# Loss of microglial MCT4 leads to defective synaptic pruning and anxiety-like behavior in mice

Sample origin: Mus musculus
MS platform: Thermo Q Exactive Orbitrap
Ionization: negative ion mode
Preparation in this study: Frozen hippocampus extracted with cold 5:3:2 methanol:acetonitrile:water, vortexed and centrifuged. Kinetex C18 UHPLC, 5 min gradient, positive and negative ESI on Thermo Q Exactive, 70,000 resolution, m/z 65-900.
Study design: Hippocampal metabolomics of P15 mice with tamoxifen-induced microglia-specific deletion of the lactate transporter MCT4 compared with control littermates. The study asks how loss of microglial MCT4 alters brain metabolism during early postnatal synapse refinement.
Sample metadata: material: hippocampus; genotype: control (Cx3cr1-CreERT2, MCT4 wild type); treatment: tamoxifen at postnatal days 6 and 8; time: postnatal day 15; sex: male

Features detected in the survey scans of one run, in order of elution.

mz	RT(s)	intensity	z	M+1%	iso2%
343.212	114	2.1e4	-	-	-
105.959	114	2.0e4	-	-	-
132.866	114	1.4e4	-	-	-
568.361	114	1.1e4	-	-	-
452.278	114	9.2e3	-	-	-
331.140	114	6.7e3	-	-	-
295.086	114	6.9e4	-	-	-
329.288	114	3.1e4	-	-	-
337.184	114	2.8e4	-	-	-
708.011	114	2.1e4	3	202	-
522.283	114	2.0e4	-	-	-
462.299	114	1.6e4	-	-	-
268.192	114	1.5e4	-	-	-
332.174	114	1.4e4	-	-	-
393.171	114	1.3e4	-	-	-
296.085	114	1.2e4	-	-	-
291.160	114	1.2e4	-	-	-
572.296	114	1.2e4	-	-	-
211.133	114	1.1e4	-	-	-
709.351	114	1.1e4	-	-	-
524.278	114	1.0e4	-	-	-
155.107	114	9.8e3	-	-	-
156.065	114	9.8e3	-	-	-
165.836	114	9.3e3	-	-	-
564.330	114	9.3e3	-	-	-
305.032	114	9.3e3	-	-	-
421.263	114	7.5e3	-	-	-
500.278	114	6.2e3	-	-	-
113.023	114	6.0e3	-	-	-
257.103	114	5.9e3	-	-	-
375.258	114	5.0e3	-	-	-
100.039	114	4.8e3	-	-	-
221.154	114	3.4e4	-	-	-
624.315	114	8.8e3	-	-	-
150.001	115	4.6e4	-	-	-
409.236	115	1.0e4	-	-	-
709.017	115	2.5e4	-	-	-
337.205	116	8.6e4	-	-	-
307.194	116	4.4e4	-	-	-
840.574	116	5.5e3	-	-	-
858.526	116	4.2e3	-	-	-
357.122	117	5.7e4	1	17	-
850.560	117	4.9e4	1	55	19
524.299	117	2.3e4	1	28	-
152.034	117	1.7e4	-	-	-
371.084	117	1.3e4	-	-	-
804.575	117	1.2e4	-	-	-
281.124	117	1.1e4	-	-	-
353.216	117	1.1e4	-	-	-
455.267	117	9.6e3	-	-	-
121.998	117	8.3e3	-	-	-
723.517	117	6.6e3	-	-	-
122.034	117	5.8e3	-	-	-
183.102	117	4.9e3	-	-	-
806.498	117	4.8e3	-	-	-
524.147	117	4.6e3	-	-	-
153.991	117	4.5e3	-	-	-
133.990	117	4.5e3	-	-	-
321.210	117	5.0e4	-	-	-
351.220	117	3.9e4	-	-	-
417.211	117	2.1e4	-	-	-
267.109	117	1.2e4	-	-	-
844.607	117	1.0e4	1	54	-
375.166	117	7.1e3	-	-	-
149.993	117	6.6e3	-	-	-
664.347	117	6.0e3	-	-	-
761.581	117	5.4e3	-	-	-
341.091	117	4.9e3	-	-	-
804.613	117	4.2e3	-	-	-
531.248	117	3.6e3	-	-	-
129.018	117	3.3e3	-	-	-
864.576	118	7.2e4	1	53	18
834.529	118	6.4e4	1	52	-
282.207	118	5.4e4	1	15	-
429.180	118	4.9e4	1	27	-
366.165	118	3.7e4	-	-	-
411.169	118	3.4e4	-	-	-
446.170	118	3.3e4	1	25	13
882.529	118	2.6e4	-	-	-
818.592	118	1.7e4	1	43	-
608.320	118	1.6e4	-	-	-
767.543	118	1.4e4	-	-	-
890.591	118	1.3e4	1	54	-
760.489	118	8.7e3	1	59	-
101.944	118	8.4e3	-	-	-
489.147	118	8.3e3	-	-	-
470.286	118	8.0e3	-	-	-
830.591	118	8.0e3	1	51	-
102.000	118	5.8e3	-	-	-
811.532	118	5.7e3	1	77	-
716.524	118	5.5e3	-	-	-
776.583	118	4.8e3	-	-	-
580.325	118	3.4e3	-	-	-
634.336	118	1.5e4	1	32	-
437.267	118	8.9e3	-	-	-
271.192	118	7.8e3	-	-	-
330.292	118	7.7e3	-	-	-
191.107	118	7.2e3	-	-	-
788.548	118	7.0e3	-	-	-
229.180	118	6.4e3	-	-	-
808.513	118	6.2e3	-	-	-
359.119	118	4.7e3	-	-	-
747.567	118	4.5e3	-	-	-
425.130	118	3.7e3	-	-	-
355.089	119	6.1e3	-	-	-
161.912	119	4.9e3	-	-	-
824.545	119	4.5e3	-	-	-
427.200	119	3.2e3	-	-	-
315.145	119	2.9e3	-	-	-
554.346	119	9.6e4	1	28	-
540.330	119	5.9e4	1	27	-
323.223	119	5.1e4	1	18	-
299.186	119	1.2e4	-	-	-
786.531	119	7.3e3	-	-	-
931.494	119	6.6e3	2	79	-
530.302	119	5.7e3	-	-	-
435.278	119	5.4e3	-	-	-
826.559	119	4.6e3	-	-	-
814.560	119	4.2e3	-	-	-
405.268	120	8.8e4	-	-	-
221.103	120	3.6e4	-	-	-
383.175	120	3.1e4	1	21	-
883.533	120	1.4e4	1	51	-
810.529	120	1.1e4	-	-	-
412.171	120	9.2e3	-	-	-
838.561	120	9.1e3	-	-	-
480.309	120	8.4e3	-	-	-
854.497	120	6.7e3	-	-	-
880.508	120	5.9e3	-	-	-
279.091	120	5.3e3	-	-	-
222.102	120	4.0e3	-	-	-
375.260	120	3.8e3	-	-	-
857.515	120	3.6e3	-	-	-
832.514	120	1.3e4	1	62	-
836.538	120	1.2e4	-	-	-
876.576	120	1.0e4	-	-	-
401.302	120	7.3e3	-	-	-
800.545	120	4.1e3	-	-	-
521.118	120	3.8e3	-	-	-
878.497	121	1.6e4	-	-	-
816.574	121	3.2e3	-	-	-
223.028	121	9.6e4	-	-	-
419.151	122	3.6e4	-	-	-
371.138	122	3.6e4	-	-	-
443.195	122	3.3e4	1	29	-
580.362	122	2.0e4	1	24	-
367.160	122	1.9e4	-	-	-
748.529	122	1.9e4	-	-	-
790.536	122	1.8e4	-	-	-
391.288	122	1.3e4	-	-	-
722.513	122	1.3e4	-	-	-
566.346	122	1.2e4	-	-	-
879.501	122	1.0e4	-	-	-
503.162	122	8.6e3	1	40	-
285.207	122	7.1e3	-	-	-
125.899	122	6.3e3	-	-	-
241.180	122	6.1e3	-	-	-
243.196	122	6.0e3	-	-	-
552.273	122	5.7e3	-	-	-
355.107	122	5.1e3	-	-	-
347.094	122	4.4e3	-	-	-
611.404	122	4.3e3	-	-	-
885.546	122	4.3e3	-	-	-
359.262	122	4.2e3	-	-	-
840.531	122	4.1e3	-	-	-
296.223	122	4.1e3	-	-	-
134.895	122	4.0e3	-	-	-
867.550	122	3.9e3	-	-	-
377.272	122	3.6e3	-	-	-
801.435	122	3.3e3	2	123	-
339.235	122	3.0e3	-	-	-
867.513	123	2.3e4	1	36	-
227.165	123	1.1e4	-	-	-
357.247	123	8.5e3	-	-	-
169.122	123	7.1e3	-	-	-
509.261	123	5.1e3	-	-	-
311.223	123	4.6e3	-	-	-
905.519	124	1.9e4	-	-	-
773.532	124	3.6e3	-	-	-
473.218	125	2.6e4	1	22	-
855.502	125	1.4e4	1	49	-
211.133	125	1.9e4	-	-	-
128.011	125	6.7e3	-	-	-
255.196	125	5.3e3	-	-	-
869.530	125	3.9e3	-	-	-
881.518	126	2.1e4	-	-	-
791.540	126	8.1e3	-	-	-
313.238	126	5.9e3	-	-	-
422.150	126	4.5e3	-	-	-
819.518	127	9.7e3	-	-	-
612.384	127	4.1e3	-	-	-
908.536	127	3.7e3	-	-	-
788.522	128	4.2e4	1	48	-
762.507	128	4.2e4	1	50	-
421.148	128	1.5e4	-	-	-
420.153	128	9.1e3	-	-	-
481.301	128	5.4e3	-	-	-
792.550	128	4.8e3	-	-	-
128.011	128	4.7e3	-	-	-
406.306	128	4.6e3	-	-	-
